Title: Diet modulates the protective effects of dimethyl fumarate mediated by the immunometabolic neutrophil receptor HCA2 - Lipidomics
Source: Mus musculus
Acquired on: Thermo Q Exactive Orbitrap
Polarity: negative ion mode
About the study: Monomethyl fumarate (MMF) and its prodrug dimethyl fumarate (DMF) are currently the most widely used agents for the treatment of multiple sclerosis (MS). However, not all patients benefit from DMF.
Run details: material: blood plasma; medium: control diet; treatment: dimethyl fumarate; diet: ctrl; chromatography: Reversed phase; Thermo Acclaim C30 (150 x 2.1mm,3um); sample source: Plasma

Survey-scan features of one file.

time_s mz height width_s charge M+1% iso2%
447 1672.0756 1.0e5 29 1 93 -
447 1300.4560 1.0e5 12 1 53 -
447 1848.0548 6.5e4 21 1 89 -
447 1808.0571 6.2e4 17 - - -
447 770.4995 6.1e4 11 - - -
447 1876.0406 5.9e4 13 - - -
447 868.5714 4.6e4 11 - - -
447 300.0047 4.5e4 21 - - -
447 1178.4989 4.2e4 10 - - -
451 714.5080 5.1e5 16 1 34 -
451 771.5658 4.3e5 17 1 45 15
451 950.5111 3.4e5 13 1 34 -
451 820.5141 3.0e5 16 1 46 -
451 978.4945 1.9e5 26 1 41 -
451 910.5039 1.9e5 13 1 54 -
451 901.5429 1.7e5 29 1 59 -
451 884.5318 1.5e5 16 - - -
451 1046.4789 1.3e5 10 1 63 -
451 1154.4672 1.1e5 11 - - -
451 1541.8142 1.1e5 17 - - -
451 1114.4679 8.8e4 16 - - -
451 1290.4405 7.2e4 13 - - -
451 1368.4458 5.4e4 12 - - -
453 696.5419 7.8e4 16 - - -
455 632.4929 7.0e5 11 1 36 -
455 916.5327 3.9e5 16 1 54 -
455 984.5185 2.6e5 19 - - -
455 1052.5069 1.6e5 14 - - -
455 1372.7917 1.2e5 16 - - -
458 907.5345 6.5e5 11 - - -
458 1004.5060 6.2e5 18 1 63 31
458 1072.4933 4.3e5 15 1 67 37
458 1140.4807 2.6e5 15 1 92 33
458 705.5536 1.9e5 15 - - -
458 1208.4676 1.7e5 11 - - -
458 1340.7377 1.6e5 11 - - -
458 834.5659 1.4e5 11 - - -
458 795.5200 1.3e5 19 - - -
458 844.5696 1.2e5 23 - - -
458 994.4782 9.8e4 11 - - -
458 975.5283 8.2e4 22 - - -
461 1742.0763 5.6e5 16 1 122 -
461 900.5754 5.6e5 19 1 57 -
461 1190.4965 4.7e5 16 1 46 -
461 361.1630 3.8e5 54 1 22 -
461 1557.0872 3.6e5 13 1 74 -
461 1878.0509 3.2e5 19 1 97 -
461 1625.0744 3.0e5 13 1 74 -
461 1947.0387 2.5e5 13 - - -
461 1556.0869 2.3e5 16 - - -
461 1692.0661 2.1e5 13 - - -
461 806.4970 1.9e5 17 - - -
461 1694.0652 1.8e5 13 1 59 -
461 1624.0759 1.7e5 17 - - -
461 1760.0545 1.6e5 13 1 118 -
461 1829.0403 1.4e5 13 - - -
461 747.5662 1.3e5 16 - - -
461 2634.5738 1.2e5 27 - - -
461 972.5197 1.2e5 11 - - -
461 1226.7432 9.6e4 11 - - -
464 1674.0919 7.1e5 16 1 124 -
464 1792.0942 6.7e5 10 - - -
464 864.5733 6.3e5 16 1 43 -
464 736.4916 5.6e5 13 - - -
464 607.4213 5.4e5 13 - - -
464 796.5133 5.2e5 13 1 39 -
464 1860.0776 4.3e5 16 1 95 -
464 1810.0669 3.9e5 16 1 117 -
464 840.5302 3.6e5 13 1 70 -
464 1659.1322 3.2e5 15 - - -
464 894.5862 3.0e5 10 1 43 -
464 807.5020 2.4e5 13 - - -
464 867.5480 2.4e5 13 - - -
464 976.5045 2.0e5 15 1 60 -
464 1258.4830 1.9e5 13 - - -
464 932.5629 1.9e5 16 - - -
464 909.5202 1.6e5 18 - - -
464 1000.5494 1.6e5 10 - - -
464 2684.5795 1.5e5 21 - - -
464 814.5608 1.4e5 13 - - -
464 1068.5366 1.4e5 13 - - -
464 1045.4971 1.1e5 15 - - -
464 745.5019 7.0e4 17 - - -
468 862.5610 6.6e5 18 1 60 -
468 1630.1037 3.9e5 13 1 80 -
468 1868.0374 3.9e5 13 - - -
468 832.5130 2.6e5 12 - - -
468 1698.0945 2.6e5 13 1 103 -
468 1648.0796 2.0e5 16 1 90 -
468 1835.0674 1.7e5 16 - - -
468 1767.0818 1.7e5 16 - - -
468 2675.5696 1.2e5 24 - - -
468 1809.0478 7.6e4 32 - - -
468 1852.0407 7.3e4 26 1 140 -
471 1637.0593 7.0e5 19 1 109 -
471 703.5391 6.8e5 15 - - -
471 1129.4672 6.2e5 8 - - -
471 960.5177 6.2e5 15 1 49 -
471 1613.0616 5.9e5 8 1 87 -
471 1731.0665 5.8e5 15 1 102 -
471 1706.0526 4.9e5 19 - - -
471 915.4784 4.3e5 8 - - -
471 1808.0153 4.2e5 11 - - -
471 2545.5768 3.2e5 14 1 75 70
471 1876.0083 2.6e5 17 - - -
471 2587.5553 2.3e5 11 - - -
471 939.5204 2.2e5 12 - - -
471 1935.0217 1.8e5 16 - - -
471 1842.0271 1.7e5 16 - - -
471 2611.5644 1.6e5 19 - - -
471 2555.5783 1.3e5 11 1 157 -
471 839.5580 1.2e5 32 - - -
471 2647.5722 1.2e5 21 - - -
471 1604.0896 1.2e5 19 - - -
471 378.1530 1.1e5 42 - - -
471 1902.0282 9.4e4 15 - - -
474 1843.0350 4.8e5 14 1 84 48
474 602.4823 4.0e5 11 - - -
474 771.5189 3.3e5 18 1 46 -
474 2521.5832 2.5e5 17 - - -
474 2498.5944 2.3e5 11 1 67 65
474 1911.0260 2.3e5 11 1 71 -
474 2589.5701 1.9e5 14 1 79 -
474 2512.6104 1.1e5 11 - - -
474 2655.5681 9.9e4 24 - - -
474 2741.5465 9.6e4 21 - - -
476 1775.0495 6.7e5 14 1 113 60
476 1632.1160 4.5e5 14 1 112 50
476 2488.6090 3.4e5 11 1 88 -
476 2420.6258 2.9e5 14 1 145 -
476 1764.0350 2.9e5 11 1 101 99
476 1700.1088 2.4e5 25 1 147 74
476 2549.6213 2.1e5 27 1 91 -
476 1833.0267 1.6e5 15 - - -
476 2623.5754 1.3e5 14 1 122 -
476 405.1890 1.0e5 44 - - -
476 2786.5503 7.8e4 21 - - -
479 816.5317 5.0e5 15 1 63 27
479 1801.0678 4.9e5 18 1 129 81
479 1582.1035 4.6e5 18 1 92 57
479 1812.0819 4.4e5 18 1 104 57
479 2515.6267 4.1e5 11 - - -
479 870.5860 3.9e5 15 1 46 -
479 1768.0843 3.9e5 18 1 88 55
479 752.5222 3.2e5 12 - - -
479 1869.0492 2.9e5 25 1 121 59
479 1880.0634 2.5e5 31 1 96 56
479 2572.6009 2.5e5 14 1 60 50
479 1790.0549 2.4e5 9 1 102 59
479 717.5195 2.3e5 11 - - -
479 843.5501 2.3e5 15 - - -
479 2640.5777 1.9e5 11 - - -
479 2582.6048 1.7e5 11 1 130 100
479 908.5642 1.7e5 17 - - -
479 1937.0406 1.6e5 21 1 132 79
479 2650.6038 1.5e5 11 1 114 -
479 1125.5578 1.5e5 17 - - -
479 976.5508 1.4e5 20 - - -
479 2719.5668 1.4e5 24 - - -
479 1689.0977 1.4e5 28 - - -
479 1858.0436 1.3e5 12 1 121 -
479 1948.0567 1.3e5 12 1 125 -
479 2613.5728 1.2e5 21 1 114 110
479 2005.0220 1.2e5 21 - - -
479 2592.5906 1.2e5 11 - - -
479 2016.0346 1.2e5 20 - - -
479 2692.5696 1.1e5 14 1 134 -
479 1193.5437 1.0e5 15 - - -
479 2667.5707 1.0e5 17 - - -
479 2631.5710 1.0e5 14 - - -
479 2777.5493 7.8e4 21 - - -
482 1683.0647 6.0e5 17 1 96 51
482 1098.5100 5.5e5 26 1 61 17
482 1751.0518 5.1e5 12 1 73 42
482 1087.4966 5.0e5 15 1 61 26
482 1719.0643 4.8e5 21 1 60 25
482 1819.0381 3.2e5 20 1 78 42
482 1650.0918 2.7e5 18 1 148 64
482 1155.4839 2.4e5 17 1 52 -
482 2522.5894 2.1e5 17 1 102 81
482 880.5322 2.1e5 15 - - -
482 2532.5952 1.8e5 14 - - -
482 2600.5897 1.7e5 18 - - -
482 1786.0658 1.6e5 29 1 92 -
482 2658.5680 1.3e5 17 1 110 -
482 1955.0160 1.3e5 15 1 83 -
482 2534.6002 1.3e5 11 - - -
482 1855.0518 1.3e5 10 - - -
482 941.4918 1.1e5 18 - - -
482 2726.5501 1.0e5 24 - - -
482 1047.5109 9.0e4 12 - - -
485 716.5690 7.2e5 9 1 42 -
485 1037.4815 6.8e5 12 1 39 -
485 762.5741 5.6e5 9 - - -
485 1105.4686 3.4e5 12 - - -
485 1166.4985 2.8e5 26 1 61 -
485 1887.0268 2.4e5 12 1 88 -
485 782.4988 2.4e5 12 - - -
485 1173.4566 1.8e5 12 - - -
485 1670.0542 1.5e5 14 - - -
485 1223.4703 1.4e5 15 - - -
485 830.4961 1.2e5 14 - - -
489 736.4933 2.3e5 12 - - -
489 927.5939 1.7e5 12 - - -
489 1234.4836 1.2e5 23 - - -
491 995.5109 6.7e5 12 - - -
491 1063.4980 4.5e5 12 - - -
491 909.5518 4.2e5 15 - - -
491 808.5145 2.6e5 15 - - -
491 1543.8335 2.5e5 12 - - -
491 804.5191 2.1e5 18 1 63 -
491 926.5917 1.6e5 20 - - -
491 906.5494 1.5e5 12 - - -
491 945.5684 1.1e5 12 - - -
491 1694.0607 1.0e5 15 1 110 -
491 918.4980 8.7e4 12 - - -
494 870.5403 2.1e5 11 - - -
494 784.5505 1.5e5 11 - - -
494 903.5959 1.4e5 11 - - -
494 1122.7088 1.3e5 11 - - -
497 860.5800 5.3e5 11 1 58 -
497 804.5576 7.3e4 15 - - -
500 1054.5224 5.9e5 9 - - -
500 1595.1084 5.3e5 9 - - -
500 1674.0947 3.8e5 9 1 109 -
500 1665.0956 2.9e5 30 - - -
500 1700.1238 2.4e5 12 - - -
503 1632.1179 5.4e5 15 1 112 103
503 1620.1179 3.1e5 12 - - -
503 2534.6768 2.4e5 18 - - -
503 868.5524 2.2e5 21 - - -
503 933.5664 2.2e5 21 - - -
503 810.5667 2.1e5 11 - - -
505 2814.9429 6.5e5 10 - - -
505 791.4837 6.5e5 12 1 47 -
505 688.4924 5.9e5 12 1 31 -
505 602.4826 5.3e5 18 1 47 -
505 770.5110 4.8e5 15 1 47 -
505 2323.6695 3.6e5 9 1 121 88
505 1518.1209 3.5e5 12 1 104 -
505 273.6364 3.0e5 12 - - -
505 273.7477 2.4e5 12 - - -
505 1673.1107 2.3e5 15 - - -
505 262.3034 2.0e5 9 - - -
505 273.5245 1.8e5 10 - - -
505 327.2322 1.6e5 9 - - -
505 273.6289 1.5e5 12 - - -
507 760.5588 4.8e5 16 - - -
507 849.8986 3.6e5 18 - - -
507 1670.1363 3.5e5 12 1 123 86
507 1567.1369 3.2e5 9 - - -
507 2308.6824 2.9e5 9 - - -
507 262.1921 1.7e5 9 - - -
507 1149.5546 1.7e5 15 - - -
507 1544.0918 1.3e5 18 - - -
510 2384.6948 6.7e5 10 1 153 92
510 867.5486 4.6e5 21 - - -
510 820.5725 3.8e5 14 - - -
510 737.5378 2.4e5 15 - - -
512 1689.1000 5.6e5 18 1 116 66
512 690.5078 4.0e5 16 - - -
512 2452.6731 3.9e5 18 - - -
512 745.5045 3.7e5 11 - - -
512 2454.6765 3.6e5 13 - - -
512 2494.6523 3.4e5 15 1 130 -
512 2521.6658 2.4e5 11 - - -
512 1860.0765 1.9e5 11 1 122 -
515 890.5925 5.8e5 17 1 72 -
515 1818.1040 4.3e5 11 1 127 -
515 866.5464 2.6e5 14 - - -
515 1715.1096 2.0e5 14 - - -
518 796.6543 3.4e5 12 - - -
521 775.5238 2.7e5 19 - - -
524 1700.1040 5.1e5 16 - - -
524 830.4954 3.6e5 13 - - -
528 2414.6758 5.9e5 15 - - -
528 1529.1274 4.9e5 19 - - -
528 2525.6423 4.0e5 21 - - -
528 2440.6884 3.1e5 13 - - -
528 2408.6590 2.6e5 19 - - -
528 695.4667 2.3e5 12 - - -
531 265.6366 5.5e5 12 - - -
531 1598.0900 5.4e5 12 1 64 -
531 746.5137 4.8e5 12 - - -
531 265.7481 4.5e5 12 - - -
531 303.2325 3.8e5 12 - - -
531 2403.6762 1.5e5 22 - - -
531 956.5163 1.5e5 12 - - -
534 843.5480 5.3e5 16 - - -
534 808.5357 5.3e5 12 - - -
534 2379.6514 2.0e5 12 - - -
534 2552.6568 1.5e5 21 - - -
543 803.1514 5.8e5 12 - - -
543 742.4838 5.6e5 12 - - -
543 1550.0969 4.5e5 25 1 133 92
543 2331.6836 4.0e5 18 1 71 66
543 2454.6537 3.2e5 25 - - -
546 257.7484 6.8e5 12 - - -
546 257.5254 6.5e5 12 3 51 -
546 689.5604 5.8e5 16 - - -
546 2710.9516 5.7e5 13 - - -
546 279.2325 5.5e5 16 - - -
546 1507.1437 4.5e5 16 - - -
546 671.4666 3.9e5 13 - - -
546 2309.6530 3.0e5 19 - - -
546 390.2829 2.9e5 12 - - -
549 438.0975 6.1e5 20 - - -
549 819.5489 5.5e5 25 1 49 -
549 773.5324 4.5e5 9 1 67 -
549 1592.1166 3.9e5 28 - - -
552 1667.1097 3.9e5 11 - - -
552 293.1755 3.6e5 36 - - -
552 810.5257 2.7e5 13 - - -
552 260.5267 2.0e5 17 - - -
556 807.5371 7.1e5 27 - - -
556 806.4951 6.6e5 14 - - -
556 2395.7015 5.4e5 44 1 108 -
556 872.6016 4.3e5 17 1 70 -
556 1577.1102 2.8e5 17 - - -
556 844.6001 2.5e5 13 - - -
556 2455.6574 2.5e5 14 - - -
556 2453.6555 2.4e5 25 - - -
556 2420.7167 2.4e5 28 - - -
556 1662.1666 2.0e5 44 1 99 -
560 860.5816 6.0e5 14 1 41 -
560 2395.7192 5.3e5 31 1 111 -
560 1696.0930 4.9e5 19 1 110 63
560 2506.6775 4.6e5 10 - - -
560 1648.1570 4.1e5 28 - - -
560 818.5443 4.0e5 24 - - -
560 2479.6631 3.5e5 24 1 149 -
560 2465.7069 2.8e5 10 - - -
560 1603.1276 2.4e5 23 - - -
560 845.5653 2.3e5 17 - - -
563 1748.1251 5.6e5 14 - - -
563 361.1631 5.4e5 18 1 21 -
563 1032.5385 5.1e5 14 - - -
563 701.5596 4.8e5 14 - - -
563 1006.5236 4.8e5 14 - - -
563 1476.8567 2.5e5 18 1 62 -
563 1765.0825 2.3e5 17 - - -
563 2573.6620 1.8e5 17 - - -
563 2575.6639 1.5e5 31 - - -
566 834.5276 6.8e5 13 - - -
570 1649.1636 7.3e5 24 1 85 -
570 1623.1441 7.0e5 17 1 97 -
570 1692.1364 3.2e5 20 - - -
570 1717.1528 2.7e5 34 - - -
570 2518.6757 1.4e5 21 - - -
570 2488.6964 1.2e5 31 - - -
573 1605.1792 6.8e5 14 1 84 -
573 2460.7366 4.2e5 14 - - -
573 787.5773 3.9e5 18 - - -
573 2565.6656 2.7e5 25 1 98 72
573 1711.0986 2.7e5 25 - - -
573 2427.6790 1.8e5 38 - - -
573 2501.7105 1.8e5 21 - - -
573 2496.6661 1.6e5 24 - - -
573 2609.6554 1.6e5 30 - - -
573 2576.6579 1.6e5 34 - - -
573 2451.6812 1.2e5 24 - - -
576 1677.1237 6.1e5 14 - - -
576 2658.6419 5.5e5 21 1 173 -
576 776.5630 4.9e5 17 1 51 -
576 2603.6653 4.6e5 21 1 102 83
576 2489.7111 4.4e5 21 1 108 -
576 2529.6874 4.4e5 21 1 113 82
576 2614.6672 4.1e5 17 1 112 95
576 2452.6842 3.8e5 17 1 162 97
576 2446.7208 3.6e5 14 1 86 98
576 1668.1088 3.5e5 17 - - -
576 2619.6445 3.3e5 21 - - -
576 2553.6562 3.1e5 17 - - -
576 2680.6237 2.8e5 14 1 242 -
576 2476.6972 2.6e5 21 1 91 -
576 2601.6540 2.4e5 17 - - -
576 1230.5509 2.3e5 14 - - -
576 2607.6711 2.0e5 17 - - -
576 2630.6401 2.0e5 30 - - -
576 2670.6336 1.9e5 17 1 88 -
576 2572.6630 1.5e5 30 - - -
576 2641.6423 1.4e5 30 - - -
580 1862.0727 6.9e5 20 1 101 54
580 2577.6478 6.7e5 21 1 139 -
580 1704.1509 4.3e5 17 1 82 -
580 2704.6129 3.8e5 14 - - -
580 967.5523 3.8e5 20 1 71 -
580 1761.1161 3.1e5 20 1 91 106
580 2540.6750 2.9e5 14 1 120 65
580 2519.6687 2.8e5 14 1 102 105
580 1720.1486 2.8e5 20 - - -
580 730.5415 2.7e5 20 - - -
580 2645.6363 2.6e5 28 1 96 87
580 1015.5081 2.3e5 14 - - -
580 2702.6077 2.3e5 17 - - -
580 2503.6935 2.0e5 17 - - -
580 2612.6497 2.0e5 28 - - -
580 2562.6691 1.9e5 14 1 163 -
580 905.6103 1.7e5 34 - - -
580 970.5254 1.5e5 14 - - -
